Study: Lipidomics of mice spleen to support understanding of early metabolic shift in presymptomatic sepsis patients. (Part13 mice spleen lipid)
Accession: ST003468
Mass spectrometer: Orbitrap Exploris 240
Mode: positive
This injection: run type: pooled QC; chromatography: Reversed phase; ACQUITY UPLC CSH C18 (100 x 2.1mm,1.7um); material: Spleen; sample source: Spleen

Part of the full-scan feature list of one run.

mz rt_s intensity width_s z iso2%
1368.606 868 5.3e6 4 - -
1369.560 868 5.3e6 4 1 -
1355.356 868 3.2e6 4 - -
1395.399 868 3.2e6 3 - -
359.029 868 3.1e6 4 1 -
1369.101 868 3.0e6 4 2 -
299.062 868 2.5e6 4 1 -
1409.410 868 2.5e6 5 - -
1369.666 868 2.3e6 4 1 -
1333.348 868 2.2e6 4 - -
1353.358 868 1.9e6 3 1 -
1370.725 868 1.9e6 3 - -
268.978 868 1.8e6 4 - -
1372.096 868 1.7e6 3 2 -
342.354 868 1.2e6 4 2 -
445.120 868 1.1e6 6 - -
1420.387 868 1.1e6 5 1 66
342.103 868 1.1e6 4 - -
1438.459 868 1.1e6 3 1 104
342.603 868 1.0e6 4 - -
342.720 868 1.0e6 3 - -
1112.343 868 1.0e6 5 1 -
342.471 868 9.7e5 4 2 -
429.089 868 9.7e5 5 - -
342.339 868 9.1e5 4 - -
925.271 868 8.4e5 14 - -
308.026 868 8.2e5 4 - -
1383.392 868 8.0e5 5 1 -
1099.360 868 7.6e5 3 - -
342.089 868 7.6e5 3 - -
343.089 868 7.5e5 4 - -
342.839 868 7.4e5 4 - -
415.038 868 7.1e5 3 - -
283.175 868 6.6e5 5 - -
342.589 868 5.9e5 5 - -
1334.347 869 3.0e6 4 1 86
1128.389 869 1.5e6 4 1 -
1126.392 869 1.1e6 4 1 -
297.083 869 7.3e5 16 - -
1085.307 869 6.6e5 5 - -
1472.340 869 1.9e6 14 - -
203.086 869 1.7e6 6 - -
950.286 869 1.5e6 5 1 54
1100.212 870 1.7e6 5 1 101
1417.379 870 7.8e5 6 1 -
1432.346 871 7.6e5 5 - -
1459.318 871 7.2e5 16 - -
1008.364 871 6.5e5 5 1 -
1040.245 872 3.9e6 3 1 95
1351.431 872 9.3e5 5 - -
967.227 872 6.1e5 3 1 -
1350.431 872 5.8e5 4 - -
1428.349 872 5.6e5 5 - -
966.228 872 5.5e5 4 - -
1353.432 872 5.5e5 3 - -
1235.363 873 3.4e6 3 1 72
1234.362 873 2.8e6 4 - -
1294.284 873 1.0e6 9 1 -
1301.365 873 7.3e5 4 - -
1288.189 873 5.5e5 4 1 62
1297.285 873 8.0e5 10 - -
1250.232 873 7.9e5 3 - -
1100.305 873 6.1e5 8 - -
1358.312 874 5.3e6 21 1 56
592.675 874 3.2e6 4 1 -
962.322 874 2.8e6 3 1 80
1262.390 874 2.2e6 5 1 -
1273.261 874 1.5e6 7 1 -
1430.345 874 1.0e6 9 - -
1362.306 874 7.8e5 14 1 -
656.582 874 6.1e5 5 - -
1342.274 874 5.3e5 5 1 -
650.645 875 2.1e6 3 1 -
1042.334 875 7.1e5 7 - -
1478.342 875 6.2e5 18 - -
673.629 875 5.8e5 3 - -
1111.289 876 2.4e6 3 1 101
299.062 876 2.2e6 4 - -
359.028 876 1.9e6 4 1 -
1422.274 876 1.6e6 23 - -
845.278 876 1.3e6 3 1 -
844.277 876 1.2e6 4 - -
285.010 876 1.1e6 4 - -
297.098 876 9.6e5 3 - -
1329.316 876 9.1e5 16 - -
227.451 876 8.6e5 4 - -
297.598 876 8.3e5 3 - -
1458.313 876 5.6e5 11 - -
630.194 876 4.9e5 10 - -
1230.412 876 5.4e6 4 1 107
1229.400 876 2.3e6 3 - -
355.070 876 2.2e6 4 1 -
203.086 876 2.1e6 4 - -
268.978 876 1.7e6 3 - -
1215.388 876 1.6e6 3 - -
966.319 876 1.3e6 6 - -
1173.352 876 1.2e6 3 1 -
429.089 876 1.0e6 4 - -
297.348 876 8.2e5 4 - -
297.589 876 7.5e5 3 - -
